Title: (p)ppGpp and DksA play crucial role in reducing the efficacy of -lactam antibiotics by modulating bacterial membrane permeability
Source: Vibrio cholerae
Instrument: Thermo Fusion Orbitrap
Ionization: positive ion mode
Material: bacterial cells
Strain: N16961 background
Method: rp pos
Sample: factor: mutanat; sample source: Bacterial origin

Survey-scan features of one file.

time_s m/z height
455 560.3282 1.5e4
455 169.0860 1.2e4
455 112.0758 5.4e3
455 81.0172 5.1e3
455 123.0917 3.8e3
456 342.2389 2.6e4
456 277.2651 1.1e4
456 191.0679 7.4e3
456 129.0537 5.3e3
456 137.0598 4.7e3
456 153.0523 4.5e3
456 256.0792 4.5e3
456 217.8672 4.5e3
456 428.3818 4.2e3
456 144.1020 3.5e3
458 712.3515 2.6e4
458 153.0911 1.9e4
458 478.1463 1.0e4
458 241.2049 7.3e3
458 241.1799 4.9e3
458 281.2475 4.3e3
458 195.1017 4.2e3
458 145.0496 4.2e3
460 141.0139 1.6e4
460 205.0119 7.9e3
460 113.0190 6.8e3
460 298.0820 4.2e3
460 71.9520 4.2e3
460 293.2880 4.2e3
460 348.1595 3.7e3
462 262.0744 1.4e4
462 185.0807 8.8e3
462 157.0859 8.4e3
462 453.5780 7.8e3
462 253.2164 7.4e3
462 86.0602 6.6e3
462 150.0156 5.2e3
462 137.0296 5.0e3
462 118.0500 4.2e3
462 221.0784 4.0e3
462 229.1431 3.9e3
464 127.0347 3.4e4
464 273.2425 1.4e4
464 205.0858 1.2e4
464 118.0686 8.4e3
464 308.8617 5.4e3
464 299.1984 5.0e3
464 167.0227 4.6e3
464 306.2429 4.3e3
464 207.1591 4.2e3
464 163.0750 3.5e3
464 430.0886 3.3e3
465 360.2131 2.1e4
465 374.2286 1.5e4
465 165.0910 1.2e4
465 203.1278 1.1e4
465 828.3724 9.7e3
465 142.9494 7.2e3
465 151.0753 6.8e3
465 116.0166 5.5e3
465 198.0373 5.3e3
465 177.0887 4.2e3
467 162.9914 3.2e4
467 183.0628 2.4e4
467 519.1390 1.3e4
467 394.1974 1.3e4
467 175.0965 7.9e3
467 104.0707 5.1e3
467 327.2507 4.2e3
467 225.0605 3.4e3
469 376.2231 8.5e3
469 129.0547 4.2e3
471 177.1122 2.1e4
471 218.0280 9.4e3
471 236.2090 4.4e3
472 131.1067 9.4e3
472 208.1778 7.3e3
472 221.0785 4.6e3
472 220.1778 4.1e3
474 195.0628 1.5e4
474 193.0835 1.3e4
474 173.1173 1.0e4
474 302.1721 9.9e3
474 137.0598 8.4e3
474 872.3858 8.4e3
474 871.7177 6.9e3
474 277.1047 5.4e3
474 177.0316 5.3e3
474 158.0125 4.6e3
474 217.8671 3.9e3
476 360.1756 1.2e4
476 122.0094 7.8e3
476 393.2977 5.9e3
478 207.0992 2.9e4
478 167.1066 2.1e4
478 659.7251 1.8e4
478 205.0857 1.1e4
478 439.2916 9.9e3
478 185.1173 9.0e3
478 189.0887 8.9e3
478 123.0034 8.7e3
478 271.1178 8.2e3
478 187.0965 5.2e3
478 211.2057 4.8e3
478 594.1585 4.6e3
478 144.9482 4.4e3
478 127.0391 4.4e3
478 335.8808 4.4e3
478 139.0503 3.9e3
480 657.3669 3.3e4
480 635.3848 2.9e4
480 823.3733 2.6e4
480 337.7004 1.9e4
480 293.0996 1.3e4
480 225.1118 1.1e4
480 100.1122 6.4e3
480 387.0899 5.4e3
480 277.0959 5.1e3
480 365.1057 5.0e3
480 163.1118 4.4e3
481 379.7109 1.9e4
481 382.1888 1.4e4
481 143.9969 4.9e3
481 392.2877 4.1e3
483 107.9669 2.9e4
483 141.0910 2.4e4
483 129.0303 1.7e4
483 305.2687 9.8e3
483 173.0786 6.7e3
483 325.2222 5.8e3
483 161.0960 4.7e3
485 359.7136 2.7e4
485 340.2093 2.5e4
485 866.3862 2.3e4
485 347.2041 1.9e4
485 358.2701 1.2e4
487 498.7819 9.8e3
487 227.1279 6.1e3
487 229.1431 4.8e3
487 99.0442 4.8e3
488 167.1043 3.5e4
488 299.1490 2.4e4
488 694.3726 1.7e4
488 149.0962 1.3e4
488 183.1016 1.3e4
488 520.7948 1.2e4
488 181.0836 1.1e4
488 153.0071 5.2e3
488 227.0891 4.7e3
490 441.3074 2.9e4
490 523.2726 1.1e4
490 501.2910 6.8e3
490 195.1016 5.9e3
490 81.0172 5.6e3
490 145.1224 5.3e3
490 225.1123 4.9e3
490 205.1224 4.7e3
492 162.9914 3.3e4
492 545.2860 1.9e4
492 542.8082 1.6e4
492 164.1046 1.5e4
492 199.1323 8.7e3
492 116.1071 5.4e3
492 237.1853 5.1e3
494 273.1672 2.1e4
494 142.0350 4.9e3
494 113.0190 4.8e3
495 304.2483 3.5e4
495 89.0599 3.5e4
495 567.2990 2.7e4
495 229.0505 2.4e4
495 247.0853 2.3e4
495 564.8212 2.2e4
495 545.3169 2.0e4
495 205.0859 1.3e4
495 205.0472 1.1e4
495 207.0686 9.7e3
495 227.1642 5.8e3
497 125.0962 3.4e4
497 589.3121 3.2e4
497 709.3616 2.6e4
497 586.8344 2.6e4
497 567.3300 2.6e4
497 149.0234 2.3e4
497 180.1595 1.9e4
497 244.2271 1.2e4
497 132.0656 6.3e3
497 221.1171 5.5e3
497 167.0697 5.4e3
497 165.9255 5.1e3
499 123.1169 3.4e4
499 611.3251 3.2e4
499 151.1118 3.1e4
499 191.1043 3.0e4
499 608.8474 2.3e4
499 167.1066 1.9e4
499 107.0856 1.4e4
499 133.1013 1.3e4
499 189.0887 8.0e3
499 201.1122 7.6e3
499 192.0084 6.9e3
501 630.8604 3.0e4
501 589.3430 2.4e4
501 203.1278 2.2e4
501 171.1016 1.4e4
501 141.0910 1.4e4
501 144.9809 7.2e3
501 88.9686 5.2e3
503 841.9140 3.2e4
503 217.1434 3.2e4
503 633.3382 2.8e4
503 611.3561 2.5e4
503 633.3694 2.3e4
503 470.2807 2.3e4
503 211.1328 2.3e4
503 189.1121 1.9e4
503 163.0605 1.3e4
503 181.0711 1.1e4
503 103.9782 1.1e4
503 233.0766 1.0e4
503 374.0977 7.3e3
503 128.0707 5.9e3
503 226.1591 5.6e3
503 151.0965 5.2e3
504 655.3511 2.3e4
504 674.8867 2.3e4
504 246.2428 2.2e4
504 652.8737 2.0e4
504 136.0216 1.6e4
504 166.0355 1.0e4
504 88.9911 9.3e3
504 217.1071 8.3e3
504 172.1333 7.5e3
504 208.1778 6.5e3
504 238.0789 5.3e3
506 195.0652 2.2e4
506 729.3962 2.2e4
506 677.3954 2.1e4
506 655.3824 1.8e4
506 677.3644 1.8e4
506 306.2639 1.4e4
506 699.3776 1.2e4
506 191.9720 1.1e4
506 237.1100 6.1e3
506 151.9746 5.8e3
508 696.8996 2.0e4
508 221.1157 5.4e3
510 141.9587 3.2e4
510 538.2961 3.0e4
510 229.1413 1.1e4
510 247.0941 7.8e3
510 169.0860 7.7e3
510 209.0785 6.1e3
510 116.0530 5.8e3
510 469.0991 5.5e3
510 181.0844 5.5e3
511 538.3273 3.1e4
511 185.0807 9.3e3
511 243.0992 7.8e3
511 318.1445 6.9e3
511 221.1161 6.6e3
511 263.1254 5.5e3
511 159.1017 4.9e3
511 207.1369 4.9e3
513 205.9877 2.1e4
513 130.9630 1.9e4
513 202.0331 1.7e4
513 175.9852 1.0e4
513 159.9823 1.0e4
513 133.9588 6.8e3
513 143.9591 6.7e3
513 249.1487 5.8e3
515 405.2459 1.2e4
515 235.0955 9.5e3
515 383.2639 8.7e3
515 192.9444 8.4e3
515 359.2107 7.9e3
515 177.0071 7.7e3
515 545.6402 7.1e3
515 127.9794 5.9e3
515 104.0788 5.8e3
517 180.0512 2.8e4
517 623.8710 2.6e4
517 104.9635 2.0e4
517 251.1252 1.7e4
517 125.9863 1.4e4
517 175.0754 1.3e4
517 165.0887 1.2e4
517 140.9525 1.1e4
517 257.0785 9.7e3
517 199.1326 9.2e3
517 131.9615 9.2e3
517 158.9631 5.7e3
517 142.0350 5.5e3
517 207.1367 5.4e3
517 223.0966 4.9e3
519 151.0452 1.2e4
519 275.0891 8.2e3
519 100.1122 6.3e3
519 375.1831 5.8e3
519 241.1799 5.6e3
519 306.2429 5.2e3
520 101.0962 3.5e4
520 217.1198 1.8e4
520 432.5980 1.1e4
520 226.1590 6.5e3
520 206.0668 5.7e3
520 88.9686 5.5e3
522 236.1856 3.2e4
522 145.1224 3.1e4
522 139.0754 2.9e4
522 219.0474 2.3e4
522 251.1642 1.2e4
522 227.1274 7.2e3
522 156.9527 7.1e3
522 128.1071 5.2e3
524 331.2092 1.3e4
524 141.0910 1.2e4
524 309.2272 1.2e4
524 253.2162 7.3e3
524 216.1288 7.2e3
524 143.9969 6.7e3
524 319.1416 6.4e3
524 144.9483 5.1e3
526 203.1067 3.3e4
526 195.0992 2.5e4
526 759.1834 1.9e4
526 497.3083 1.3e4
526 109.0649 9.3e3
526 217.1435 9.2e3
526 154.9647 5.5e3
527 235.1540 3.4e4
527 207.1591 1.2e4
527 203.1278 1.0e4
527 134.0380 6.1e3
529 261.1097 3.5e4
529 151.0754 1.7e4
529 286.1649 1.3e4
529 154.9557 1.2e4
529 118.0945 9.5e3
529 335.1102 9.3e3
529 221.1171 8.9e3
529 307.1905 8.8e3
529 299.1262 6.7e3
529 203.1795 5.6e3
529 218.0280 4.9e3
529 158.0125 4.9e3
531 179.1067 2.7e4
531 291.1202 1.7e4
531 199.0729 1.2e4
531 205.1201 1.2e4
531 449.1141 6.3e3
531 327.2506 5.9e3
531 81.0530 5.9e3
531 277.0958 5.5e3
531 313.2141 5.3e3
531 237.1487 5.2e3
531 332.2797 4.8e3
531 175.1118 4.7e3
533 214.0896 2.6e4
533 155.1067 2.5e4
533 197.1173 2.2e4
533 177.0895 1.8e4
533 263.1253 7.7e3
533 205.1220 6.6e3
534 294.1701 1.8e4
534 181.1223 1.3e4
534 123.0805 9.9e3
536 401.1597 3.2e4
536 136.9896 2.3e4
536 87.0442 2.3e4
536 140.0319 1.1e4
536 229.1434 6.7e3
536 287.1253 6.6e3
536 311.2558 6.6e3
536 163.9876 5.7e3
536 279.2724 4.8e3
538 185.1172 2.9e4
538 214.1802 2.8e4
538 183.1370 2.2e4
538 217.1198 2.0e4
538 455.1313 2.0e4
538 144.1383 1.4e4
538 277.1046 1.3e4
538 94.0653 1.3e4
538 275.1254 1.2e4
538 149.0961 1.2e4
538 159.9692 9.6e3
538 285.1097 9.4e3
538 237.1824 8.2e3
538 253.1436 7.5e3
538 82.9450 7.4e3
538 299.2467 5.9e3
538 198.0373 5.5e3
538 161.9696 5.3e3
540 419.1701 2.0e4
540 187.1329 1.5e4
540 249.1481 1.1e4
540 186.2216 1.1e4
540 173.9849 9.4e3
